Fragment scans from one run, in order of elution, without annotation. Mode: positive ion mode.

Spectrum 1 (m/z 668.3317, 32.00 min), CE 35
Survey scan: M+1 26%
(327.2387,1000) (328.3071,828) (488.0850,10) (488.9174,30) (489.9100,34) (650.8002,39) (651.9169,14) (655.9916,11)

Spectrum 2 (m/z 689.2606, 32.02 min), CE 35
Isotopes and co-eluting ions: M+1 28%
(216.8204,36) (244.8168,31) (321.1404,25) (441.3869,54) (457.7613,35) (512.3532,26) (513.0557,29) (527.2821,1000) (528.3199,74) (569.0712,40) (596.0504,23) (610.6445,23) (620.0748,38) (653.0914,41) (655.5496,25) (661.4008,26) (670.0844,40) (671.3772,57)

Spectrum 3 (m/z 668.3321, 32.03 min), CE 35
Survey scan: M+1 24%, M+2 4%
(222.0333,10) (239.9785,11) (283.2225,11) (327.1616,1000) (328.2209,836) (489.0973,30) (489.9146,24) (492.8970,10) (650.9752,40) (651.9359,13) (660.3668,13)

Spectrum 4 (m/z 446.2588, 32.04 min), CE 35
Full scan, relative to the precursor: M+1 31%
(135.0198,32) (147.0702,26) (165.0611,25) (239.1763,1000) (269.2469,21) (284.1257,34) (296.2504,12) (428.1363,28)

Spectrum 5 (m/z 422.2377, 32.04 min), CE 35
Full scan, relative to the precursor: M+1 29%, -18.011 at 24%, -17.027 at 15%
(225.1322,177) (242.8680,76) (256.1210,17) (260.0155,70) (261.1396,1000) (275.1059,30) (283.3280,49) (291.0765,25) (300.9668,68) (303.1468,22) (307.2440,18) (376.9048,20) (378.2357,21) (386.0203,19) (387.0835,24) (404.1317,173) (405.0927,36) (406.8716,42)

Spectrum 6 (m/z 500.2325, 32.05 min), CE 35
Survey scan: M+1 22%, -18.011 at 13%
(174.1342,72) (188.8737,375) (252.1330,118) (302.9316,249) (338.0663,298) (347.8294,206) (349.9072,178) (350.7231,774) (356.6620,164) (358.9373,117) (369.3202,131) (392.2041,81) (401.1947,345) (409.0733,90) (427.0293,128) (438.0947,113) (482.0866,1000) (483.2945,146)

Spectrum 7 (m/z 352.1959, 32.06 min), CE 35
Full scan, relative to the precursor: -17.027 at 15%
(130.1268,63) (144.8981,329) (157.9751,85) (188.2338,66) (190.1604,264) (248.0434,83) (255.1790,190) (276.0289,89) (277.1821,58) (278.2409,116) (288.3492,80) (289.2745,87) (292.2339,181) (299.0938,66) (306.1955,104) (308.1135,314) (334.0815,1000) (334.9477,116)

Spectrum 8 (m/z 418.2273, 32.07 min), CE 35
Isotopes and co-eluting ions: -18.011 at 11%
(146.9167,14) (165.1961,10) (239.1606,1000) (256.1598,31) (374.1976,13) (382.2934,16) (400.3423,198) (401.0468,59) (408.8315,34)

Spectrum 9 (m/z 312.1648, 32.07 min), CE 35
(96.9011,30) (115.0352,319) (132.9803,1000) (150.0827,51) (172.1736,29) (181.0945,35) (218.9122,38) (253.1239,30) (266.2506,102) (267.2892,56) (268.2882,73) (268.9742,29) (276.3448,73) (280.2024,31) (293.1496,63) (294.2376,768) (295.1789,211) (303.3040,46)

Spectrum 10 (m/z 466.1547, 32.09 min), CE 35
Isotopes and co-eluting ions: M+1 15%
(234.1378,156) (241.0522,94) (258.2667,55) (295.0013,364) (304.1557,67) (305.2152,56) (319.2504,187) (334.1011,272) (361.1055,159) (362.6559,61) (363.2724,1000) (378.1142,55) (381.1978,462) (392.8043,69) (430.3700,60) (431.0426,86) (447.3435,155) (448.2690,396)

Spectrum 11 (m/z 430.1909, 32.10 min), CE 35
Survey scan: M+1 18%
(162.9391,163) (223.0990,92) (251.1556,20) (253.8748,27) (268.0742,46) (284.9842,20) (303.1295,50) (320.0177,70) (320.8688,821) (338.3023,260) (338.9495,1000) (349.1547,34) (366.7585,45) (383.2198,19) (390.9172,37) (393.2791,27) (412.4071,218) (413.3821,20)

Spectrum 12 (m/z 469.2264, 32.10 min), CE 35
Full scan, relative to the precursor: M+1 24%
(156.9374,133) (253.1148,172) (284.3332,159) (289.2343,632) (305.3397,134) (307.2270,571) (317.2700,153) (353.0033,127) (394.1327,325) (398.1262,285) (408.3466,172) (416.3183,226) (426.3810,546) (428.9726,192) (433.3334,635) (433.9810,279) (451.1600,1000) (460.5244,260)

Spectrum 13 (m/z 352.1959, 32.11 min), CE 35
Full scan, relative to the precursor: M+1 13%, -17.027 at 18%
(126.8749,122) (128.8371,103) (137.0662,244) (144.9321,270) (189.0613,128) (190.1295,350) (211.1217,106) (231.2817,156) (248.9616,311) (249.9933,97) (255.0056,208) (268.0652,143) (306.1842,560) (306.9366,117) (311.1144,132) (322.3779,214) (334.1241,1000) (342.7605,113)

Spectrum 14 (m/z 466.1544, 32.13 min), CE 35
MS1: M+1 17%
(136.9140,90) (154.9530,160) (259.1033,148) (284.1231,74) (295.0146,662) (303.8611,102) (305.2157,850) (311.9886,71) (315.9980,89) (318.9829,95) (334.3360,129) (363.2111,1000) (381.1848,842) (430.6527,100) (447.4630,129) (448.2122,523) (449.2355,172) (456.9831,102)

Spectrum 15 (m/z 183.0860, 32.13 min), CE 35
(68.9377,39) (86.8848,10) (99.0014,27) (104.8512,11) (110.9808,34) (123.0064,16) (128.9661,113) (141.9389,95) (147.0060,650) (155.0405,14) (164.9650,1000)

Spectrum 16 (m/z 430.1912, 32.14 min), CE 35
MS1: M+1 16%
(162.8209,58) (223.1145,139) (236.7673,43) (268.2410,59) (319.3558,23) (320.1186,90) (320.9157,641) (338.7643,1000) (347.8405,25) (349.0684,60) (355.4233,31) (367.1892,87) (368.4001,31) (376.1132,24) (391.0642,32) (393.9142,53) (412.1655,343) (420.7455,27)

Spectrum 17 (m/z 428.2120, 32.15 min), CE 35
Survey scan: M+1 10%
(217.1760,46) (248.9048,158) (261.0800,89) (265.1820,71) (266.1754,143) (269.1747,62) (305.2399,201) (309.1048,43) (320.9340,151) (364.3672,96) (368.3244,90) (382.3379,129) (384.1547,79) (391.9544,69) (409.8118,113) (410.4364,1000) (412.3918,149) (418.9728,122)

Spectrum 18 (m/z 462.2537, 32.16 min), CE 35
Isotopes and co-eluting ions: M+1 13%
(177.0585,19) (283.1308,1000) (444.2919,30) (445.0832,47)

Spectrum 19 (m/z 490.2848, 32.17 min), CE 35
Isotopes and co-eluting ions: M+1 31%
(177.1449,27) (283.1513,1000) (305.1578,13) (472.1746,12)

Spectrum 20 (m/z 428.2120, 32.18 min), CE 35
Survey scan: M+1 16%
(233.1314,111) (266.2104,158) (269.3310,108) (277.3203,98) (278.8561,120) (287.0887,78) (305.1737,196) (313.9361,108) (330.2845,51) (364.8585,102) (371.2793,50) (382.4234,187) (383.2194,64) (384.4327,87) (391.7635,65) (392.7878,212) (410.2341,1000) (410.9373,213)

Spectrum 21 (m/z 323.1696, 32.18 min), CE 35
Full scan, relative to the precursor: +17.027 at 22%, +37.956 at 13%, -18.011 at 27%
(120.9769,117) (160.9652,228) (162.9956,310) (200.2261,119) (205.1351,125) (235.1450,110) (259.2773,180) (263.0267,623) (268.0500,311) (269.1837,139) (277.1870,339) (279.2690,116) (281.3433,314) (286.1058,164) (305.1461,1000) (314.0421,186) (316.6799,326) (317.3427,158)

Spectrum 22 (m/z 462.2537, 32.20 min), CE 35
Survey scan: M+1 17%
(177.0573,16) (283.1365,1000) (444.8726,46)

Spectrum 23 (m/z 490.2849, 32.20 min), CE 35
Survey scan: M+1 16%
(177.0812,29) (283.1354,1000)

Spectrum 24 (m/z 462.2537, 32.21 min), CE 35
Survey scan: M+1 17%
(177.0348,20) (178.0869,14) (283.1409,601) (284.1383,1000) (301.1754,24) (445.3363,57) (445.9891,49)

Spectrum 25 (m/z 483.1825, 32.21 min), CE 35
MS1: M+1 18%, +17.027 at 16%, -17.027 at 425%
(186.0972,38) (203.1217,25) (204.0163,37) (221.1568,44) (245.1862,29) (246.1618,69) (262.0013,86) (263.0875,172) (280.1010,1000) (320.2080,37) (321.2667,274) (325.2908,23) (363.2473,24) (408.1998,61) (431.0354,54) (464.3312,49) (465.1813,261) (474.0646,45)

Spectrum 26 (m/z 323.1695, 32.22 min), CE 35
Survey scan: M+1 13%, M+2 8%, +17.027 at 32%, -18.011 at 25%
(134.8921,100) (149.0395,59) (161.2090,96) (163.1488,193) (228.7641,113) (241.3017,148) (262.9803,209) (268.0591,65) (277.2247,172) (280.1779,78) (287.1816,59) (290.9178,71) (304.2306,79) (305.0843,1000) (306.1856,125) (307.9110,69) (314.2227,373) (316.7054,186)

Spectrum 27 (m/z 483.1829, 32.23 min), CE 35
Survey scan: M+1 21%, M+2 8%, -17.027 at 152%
(156.0992,26) (186.1606,24) (204.0599,30) (234.1098,32) (246.1689,46) (262.0696,145) (263.1167,158) (280.0938,1000) (290.0984,45) (320.1075,23) (321.0721,261) (334.9547,34) (408.0164,26) (421.9581,95) (431.2124,26) (446.3324,40) (465.2185,250) (473.6652,36)

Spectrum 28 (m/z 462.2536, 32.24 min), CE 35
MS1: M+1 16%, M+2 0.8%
(176.9748,16) (283.1946,697) (284.2262,1000) (301.0969,16) (445.3695,29) (446.0017,79)

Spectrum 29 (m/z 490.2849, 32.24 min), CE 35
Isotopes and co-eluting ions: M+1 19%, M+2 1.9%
(177.1039,38) (177.9877,16) (283.1810,814) (284.1243,1000) (329.1695,17) (473.1367,21)

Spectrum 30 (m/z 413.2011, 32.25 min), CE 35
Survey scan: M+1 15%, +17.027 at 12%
(165.0475,66) (167.1802,73) (215.1418,85) (251.1404,791) (268.2647,49) (281.0187,584) (292.3315,81) (293.1530,50) (301.3694,46) (324.3347,258) (342.2523,67) (351.1547,125) (367.3728,49) (369.3073,70) (377.3157,125) (383.0470,66) (395.1534,1000) (403.8219,228)

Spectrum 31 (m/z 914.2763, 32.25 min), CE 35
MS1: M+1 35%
(326.3024,272) (353.6763,485) (542.3878,208) (750.6667,523) (752.5058,364) (754.9903,1000) (799.0366,477)

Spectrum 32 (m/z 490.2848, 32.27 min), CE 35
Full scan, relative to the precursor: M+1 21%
(177.0164,40) (178.0972,22) (194.9738,14) (283.2597,962) (284.1814,1000) (329.1614,16)

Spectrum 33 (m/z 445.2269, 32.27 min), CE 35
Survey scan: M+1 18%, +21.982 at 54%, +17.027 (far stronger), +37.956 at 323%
(163.9913,74) (245.0338,89) (247.1856,126) (255.1522,69) (298.9404,69) (315.3488,62) (316.1510,296) (335.2717,162) (358.8246,154) (369.0733,54) (370.9241,81) (375.1836,128) (409.3520,93) (411.9767,54) (423.1983,378) (427.2757,1000) (428.0461,127) (429.6842,50)

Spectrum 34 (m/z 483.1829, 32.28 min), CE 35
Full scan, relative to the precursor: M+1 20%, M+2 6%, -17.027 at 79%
(173.1463,117) (182.8097,184) (244.1174,154) (244.9140,104) (246.1737,104) (263.0264,301) (264.0924,351) (279.9362,506) (281.1043,1000) (304.1103,150) (321.6705,321) (322.2706,918) (355.7899,201) (416.7195,168) (440.0343,117) (466.1883,486) (467.0609,148) (474.5409,137)

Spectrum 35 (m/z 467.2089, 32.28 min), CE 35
(305.1942,1000) (306.2134,73) (347.2898,18) (449.1882,10)

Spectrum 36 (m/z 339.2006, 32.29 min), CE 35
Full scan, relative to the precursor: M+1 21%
(123.0053,116) (140.0430,64) (141.0634,73) (159.0403,520) (177.0441,530) (210.1787,33) (214.8809,42) (251.1884,32) (254.0986,46) (262.2285,61) (281.2110,45) (294.9167,66) (304.1804,34) (307.1411,58) (311.0233,62) (321.0944,1000) (322.1583,102) (330.0116,37)

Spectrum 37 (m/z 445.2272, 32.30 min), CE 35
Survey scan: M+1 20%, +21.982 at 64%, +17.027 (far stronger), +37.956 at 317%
(272.9589,238) (283.1073,516) (288.2238,214) (298.1141,394) (299.0562,188) (307.3214,115) (316.1093,819) (347.2028,1000) (365.0945,124) (372.1649,386) (381.3147,159) (385.4188,116) (387.2447,214) (399.0868,189) (413.2306,198) (427.4308,303) (428.1043,245) (436.2128,139)

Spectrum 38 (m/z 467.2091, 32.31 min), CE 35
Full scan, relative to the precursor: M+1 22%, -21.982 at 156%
(305.1454,1000) (306.1926,77) (347.3394,13)

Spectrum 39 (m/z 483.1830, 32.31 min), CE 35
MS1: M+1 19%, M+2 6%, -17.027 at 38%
(204.1347,70) (262.9998,91) (264.2243,46) (280.0864,496) (281.1118,1000) (303.0072,47) (322.3000,317) (352.1500,58) (353.3428,45) (364.2475,71) (387.3307,42) (390.0614,80) (409.0226,43) (419.6837,43) (465.5467,234) (466.3851,355) (467.2335,43) (474.8702,52)

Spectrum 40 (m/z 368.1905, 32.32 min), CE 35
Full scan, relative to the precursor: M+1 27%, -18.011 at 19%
(188.9960,170) (203.1854,150) (206.9114,182) (218.0995,65) (234.1491,72) (235.2712,102) (252.1070,162) (311.0552,121) (312.9420,49) (325.2392,57) (327.2635,180) (333.2234,109) (337.1556,98) (339.8035,132) (341.3766,82) (348.7241,94) (351.3058,1000) (352.3097,119)

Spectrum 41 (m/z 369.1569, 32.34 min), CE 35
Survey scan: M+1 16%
(151.0150,75) (174.8739,83) (189.0934,132) (203.1195,127) (204.8346,60) (207.0077,222) (228.0826,67) (233.9186,116) (249.2125,73) (251.9273,480) (302.8203,202) (325.1153,65) (326.9812,594) (333.1608,145) (337.1527,65) (351.1830,1000) (352.2607,181) (359.8054,68)

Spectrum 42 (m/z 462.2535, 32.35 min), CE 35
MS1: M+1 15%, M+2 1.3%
(177.0288,19) (181.0665,24) (195.1302,14) (239.1801,10) (283.1564,676) (284.1622,539) (285.1306,1000) (302.0856,28) (446.0094,47) (446.8860,152)

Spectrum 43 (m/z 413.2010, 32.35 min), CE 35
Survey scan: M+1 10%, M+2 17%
(166.1295,196) (195.8316,138) (200.9088,72) (252.2558,160) (253.1722,209) (264.9597,1000) (279.1890,273) (283.2454,120) (286.0595,268) (293.1486,82) (294.7603,127) (370.3570,88) (378.2376,115) (378.8850,71) (395.0693,131) (396.2535,955) (397.4180,219) (404.7687,176)

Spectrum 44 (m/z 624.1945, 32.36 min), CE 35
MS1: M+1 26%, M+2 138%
(179.0602,11) (211.1118,84) (212.9840,34) (233.1257,65) (250.9602,18) (283.2401,73) (300.1163,828) (394.9272,14) (444.1390,16) (462.0261,1000) (492.2982,12) (570.2879,77) (570.8886,47) (588.5534,132) (605.6614,29) (606.4532,38)

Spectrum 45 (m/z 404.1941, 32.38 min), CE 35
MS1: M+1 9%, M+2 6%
(209.0957,96) (224.1833,449) (242.1863,480) (258.2928,198) (273.2424,107) (280.2194,116) (288.7648,332) (300.2531,97) (316.3747,102) (338.1411,110) (360.0910,252) (368.1694,198) (369.0210,97) (373.3121,229) (374.0580,104) (374.7393,96) (386.1597,1000) (386.9738,164)

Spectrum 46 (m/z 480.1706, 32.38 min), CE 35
(164.1764,206) (180.9250,633) (246.9271,166) (310.1418,629) (318.1872,890) (325.1360,296) (350.8809,1000) (377.3448,601) (391.2964,142) (395.1347,847) (405.3312,327) (408.3008,784) (421.3795,256) (426.6570,303) (444.3415,631) (461.6801,155) (462.3410,655) (470.6812,134)

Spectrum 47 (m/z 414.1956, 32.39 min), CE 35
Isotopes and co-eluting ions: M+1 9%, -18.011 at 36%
(192.1503,120) (199.1940,354) (216.9598,94) (235.2027,173) (269.3101,246) (274.1572,100) (285.0134,154) (294.1168,107) (301.0539,120) (302.1346,89) (318.7875,113) (325.7948,93) (352.1312,95) (366.4036,100) (368.0939,127) (377.9701,246) (395.3545,241) (396.2193,1000)

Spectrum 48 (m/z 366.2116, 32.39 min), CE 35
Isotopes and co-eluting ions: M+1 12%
(110.0938,91) (203.0029,125) (204.1503,95) (235.0003,464) (253.1452,71) (274.1059,137) (304.1892,189) (313.0807,168) (318.3742,87) (320.3460,146) (323.1113,120) (329.9382,198) (333.9763,87) (335.9841,241) (341.6889,130) (348.1607,1000) (356.8783,160) (359.8132,147)

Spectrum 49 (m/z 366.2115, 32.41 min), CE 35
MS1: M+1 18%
(119.0656,211) (204.1462,1000) (234.0831,310) (235.1680,1000) (250.2920,188) (253.0940,211) (258.9975,310) (292.2375,121) (293.2336,144) (301.1519,202) (302.2868,136) (304.1132,271) (320.1799,196) (330.0828,520) (343.2911,219) (348.2861,676) (349.1111,189) (356.6963,174)

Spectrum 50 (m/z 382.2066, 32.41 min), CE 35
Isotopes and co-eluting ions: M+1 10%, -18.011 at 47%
(192.0826,116) (202.0796,323) (220.1540,1000) (221.1428,116) (226.8582,151) (228.2777,127) (261.2592,150) (310.0378,646) (319.0736,173) (326.0528,184) (328.3754,817) (334.1903,357) (338.9774,143) (347.1848,105) (354.0221,162) (354.6679,173) (364.2188,620) (367.4088,132)

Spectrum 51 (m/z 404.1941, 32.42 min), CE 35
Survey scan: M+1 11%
(136.0196,123) (179.0834,145) (188.2430,466) (224.0435,305) (242.1201,1000) (259.1365,201) (275.9810,102) (290.2575,290) (302.1204,161) (331.2465,137) (332.0624,307) (340.2487,332) (345.6859,370) (358.0664,481) (361.1057,121) (369.1629,210) (382.3619,129) (386.3859,331)

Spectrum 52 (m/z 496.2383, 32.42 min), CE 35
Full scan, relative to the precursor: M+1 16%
(207.2319,123) (298.1169,98) (316.1017,180) (317.0562,107) (334.1395,1000) (347.0856,104) (364.0272,116) (365.2491,98) (366.3512,141) (367.3040,308) (393.3078,467) (403.6511,120) (410.7379,101) (411.3450,146) (421.0282,159) (439.0131,120) (460.3036,141) (478.3106,512)

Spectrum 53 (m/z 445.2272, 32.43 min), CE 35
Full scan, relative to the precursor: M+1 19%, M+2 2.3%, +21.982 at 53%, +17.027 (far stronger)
(185.1343,84) (212.1254,232) (234.2583,98) (238.8983,173) (242.2330,67) (282.9922,70) (284.2096,396) (298.9084,159) (306.0402,112) (314.1642,131) (322.8230,229) (344.2059,154) (389.3310,177) (416.0442,70) (418.1173,103) (428.2945,1000) (437.0208,343) (437.8245,71)

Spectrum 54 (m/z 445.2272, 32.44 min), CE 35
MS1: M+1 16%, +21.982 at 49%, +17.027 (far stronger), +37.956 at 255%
(196.1052,55) (239.1461,65) (267.1415,88) (284.3156,134) (285.2885,79) (289.9061,97) (295.1959,79) (306.1860,63) (312.7157,75) (315.1433,137) (317.2300,59) (384.1962,75) (403.2475,115) (409.9572,83) (418.0990,83) (418.9995,59) (428.2310,1000) (429.1056,159)

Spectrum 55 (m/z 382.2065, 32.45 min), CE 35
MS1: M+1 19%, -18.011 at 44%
(187.0604,234) (189.1610,99) (199.8343,269) (220.2567,836) (259.1399,240) (283.8860,606) (293.1765,353) (293.8848,296) (295.9561,113) (301.2985,381) (318.1327,282) (336.4045,539) (353.4112,247) (355.2766,128) (364.3454,1000) (365.0821,156)

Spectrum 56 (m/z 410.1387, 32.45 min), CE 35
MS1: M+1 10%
(178.0966,61) (188.0604,17) (213.0643,11) (245.9378,26) (247.0709,30) (262.9934,64) (264.0517,85) (281.0694,1000) (281.7570,12) (373.2540,19) (374.1161,22) (391.1545,295) (392.1839,566)

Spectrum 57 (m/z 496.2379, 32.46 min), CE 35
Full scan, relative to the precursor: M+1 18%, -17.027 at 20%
(263.2636,122) (291.1758,129) (317.1615,109) (330.2674,109) (334.0850,1000) (349.3110,126) (367.2875,190) (375.3978,73) (393.3210,295) (397.3896,131) (411.4099,321) (421.4666,98) (438.7845,135) (452.1902,90) (460.0406,90) (468.8831,162) (478.3592,367) (479.3471,73)

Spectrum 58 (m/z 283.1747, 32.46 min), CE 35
(88.9904,466) (95.0361,14) (133.0582,1000) (135.0468,22) (150.9705,13) (164.9032,11) (174.9650,15) (177.0116,813) (195.1241,225) (221.0368,92) (237.0430,22) (239.0754,158) (247.2065,27) (265.0754,189)

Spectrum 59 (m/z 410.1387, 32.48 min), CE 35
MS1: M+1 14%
(178.0381,46) (188.1356,14) (247.0907,14) (248.1906,16) (263.2053,84) (264.0287,66) (281.1119,1000) (335.2480,12) (374.1841,17) (391.2158,255) (392.2210,336)

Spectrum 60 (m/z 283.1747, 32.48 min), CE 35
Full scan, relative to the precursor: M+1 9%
(89.0155,530) (95.0968,13) (109.0231,13) (120.9847,11) (132.9687,1000) (135.0867,24) (149.1129,17) (176.9816,892) (195.0816,232) (221.0117,112) (237.0480,27) (239.0931,193) (247.1928,32) (265.1381,231) (266.2778,15) (267.1238,12)

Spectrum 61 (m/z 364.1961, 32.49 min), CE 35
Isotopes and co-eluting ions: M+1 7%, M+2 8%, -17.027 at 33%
(133.1629,243) (162.9881,150) (201.9050,951) (212.1730,480) (224.8502,345) (248.8328,272) (261.9643,269) (287.8126,180) (302.2591,226) (304.3594,225) (311.0787,329) (312.2986,194) (316.1663,493) (318.3038,688) (337.1324,1000) (346.3309,493) (347.2629,359) (355.2735,602)

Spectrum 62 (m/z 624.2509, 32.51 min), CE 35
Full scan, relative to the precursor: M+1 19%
(211.0299,74) (218.1000,33) (233.1098,626) (251.1770,168) (282.0084,200) (283.1731,116) (300.0577,660) (312.1313,240) (394.9975,125) (409.0260,100) (460.2210,36) (462.0769,662) (569.8150,133) (570.8531,1000) (588.0278,233) (588.8274,684) (606.1744,67) (606.9706,37)

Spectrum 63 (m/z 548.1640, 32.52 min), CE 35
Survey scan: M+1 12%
(173.0257,51) (215.1076,115) (217.0953,49) (300.9298,40) (318.9355,178) (336.1104,68) (336.8170,367) (371.2968,39) (386.1602,31) (458.8078,25) (476.5451,39) (477.2120,67) (494.0665,80) (494.9745,178) (511.4329,81) (512.5938,1000) (529.3185,46) (530.3160,84)

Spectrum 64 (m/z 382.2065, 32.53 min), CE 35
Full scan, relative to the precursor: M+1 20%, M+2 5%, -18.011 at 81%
(214.2556,80) (222.0120,224) (232.2567,146) (292.1846,101) (296.2110,159) (309.7516,95) (311.8386,95) (321.7838,340) (325.0672,159) (336.3110,105) (339.3242,217) (341.8533,145) (350.8645,253) (357.4200,116) (359.2276,188) (366.2355,1000) (366.9554,121) (375.0393,376)

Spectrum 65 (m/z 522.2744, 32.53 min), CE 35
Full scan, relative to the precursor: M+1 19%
(163.0515,18) (181.0049,33) (218.8967,181) (221.2383,24) (283.2682,159) (289.2122,20) (306.9152,1000) (324.3621,27) (345.0385,43) (360.2187,41) (393.2293,45) (415.0099,35) (433.0175,332) (450.5436,30) (451.2482,140) (469.0677,971) (486.2962,22) (504.3021,249)

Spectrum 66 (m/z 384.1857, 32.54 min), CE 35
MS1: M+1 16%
(145.1669,141) (161.9952,135) (193.0419,238) (221.9907,231) (227.1426,65) (243.1096,110) (271.1764,270) (287.1163,180) (294.9411,64) (297.9617,160) (301.3044,147) (322.3254,144) (338.2103,520) (347.8530,90) (353.9417,180) (356.1011,244) (366.2407,1000) (367.3881,592)

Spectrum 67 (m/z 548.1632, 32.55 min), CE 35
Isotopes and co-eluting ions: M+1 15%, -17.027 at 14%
(172.9702,59) (175.0840,23) (215.0686,85) (217.0435,38) (234.7585,30) (301.1592,36) (319.0812,249) (335.2751,44) (336.3000,239) (336.9987,117) (386.1846,49) (476.8893,92) (493.9162,33) (494.8569,148) (511.4736,111) (512.5895,1000) (529.3195,39) (530.2521,67)

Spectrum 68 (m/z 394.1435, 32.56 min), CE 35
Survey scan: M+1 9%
(247.0692,1000) (265.0781,190) (319.2453,42) (376.2417,64)

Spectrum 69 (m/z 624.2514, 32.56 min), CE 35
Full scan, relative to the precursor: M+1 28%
(189.0822,106) (218.1057,130) (233.0896,933) (236.0689,95) (246.1213,78) (251.1896,277) (282.0548,1000) (283.2435,302) (300.1025,468) (312.2290,486) (394.9119,216) (408.9553,79) (461.9984,511) (570.1652,518) (570.8224,905) (587.9729,384) (588.8484,798) (606.2487,127)

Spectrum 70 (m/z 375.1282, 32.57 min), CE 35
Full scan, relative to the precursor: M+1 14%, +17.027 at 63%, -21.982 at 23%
(212.9542,437) (227.0768,197) (243.2772,70) (266.7380,69) (273.0870,67) (276.1002,67) (300.7043,69) (312.1692,117) (313.2843,136) (315.2300,162) (316.1096,106) (329.2284,276) (331.2268,1000) (333.9565,87) (347.1740,125) (348.1053,90) (357.1553,722) (366.0138,208)

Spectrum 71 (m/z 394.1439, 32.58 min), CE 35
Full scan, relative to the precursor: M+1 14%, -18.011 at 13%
(247.1084,1000) (265.0317,184) (319.1454,52) (376.0740,45)

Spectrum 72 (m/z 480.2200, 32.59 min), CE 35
(248.2077,108) (333.1880,43) (351.0320,10) (377.2010,483) (395.1292,1000) (462.3190,16)

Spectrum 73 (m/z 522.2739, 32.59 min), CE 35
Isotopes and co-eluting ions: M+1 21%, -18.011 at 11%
(163.1174,78) (181.0735,100) (218.9391,256) (221.0570,24) (283.0869,224) (307.1133,986) (324.8745,43) (342.1392,29) (342.9330,28) (344.9984,48) (415.1171,48) (432.9829,373) (438.3146,27) (451.2268,295) (458.8953,21) (469.2155,1000) (486.3626,46) (504.2120,346)

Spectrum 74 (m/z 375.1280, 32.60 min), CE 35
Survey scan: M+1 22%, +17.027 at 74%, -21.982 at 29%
(189.2011,43) (197.2345,43) (203.0871,37) (213.0459,553) (227.0748,75) (242.2021,55) (252.0805,37) (255.0632,39) (271.9627,41) (289.2041,168) (291.1674,70) (329.2897,125) (331.1215,1000) (331.8099,52) (339.3386,34) (345.1019,93) (357.1389,588) (366.2635,57)

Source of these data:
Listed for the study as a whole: Petroselinum crispum, blank sample
Acquired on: LTQ-FT (Thermo Fisher Scientific)
Sample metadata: cultivar: Paramount; organism: Petroselinum crispum; treatment: greenhouse grown, 34S labeled
Data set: LC-MS analysis of parsley
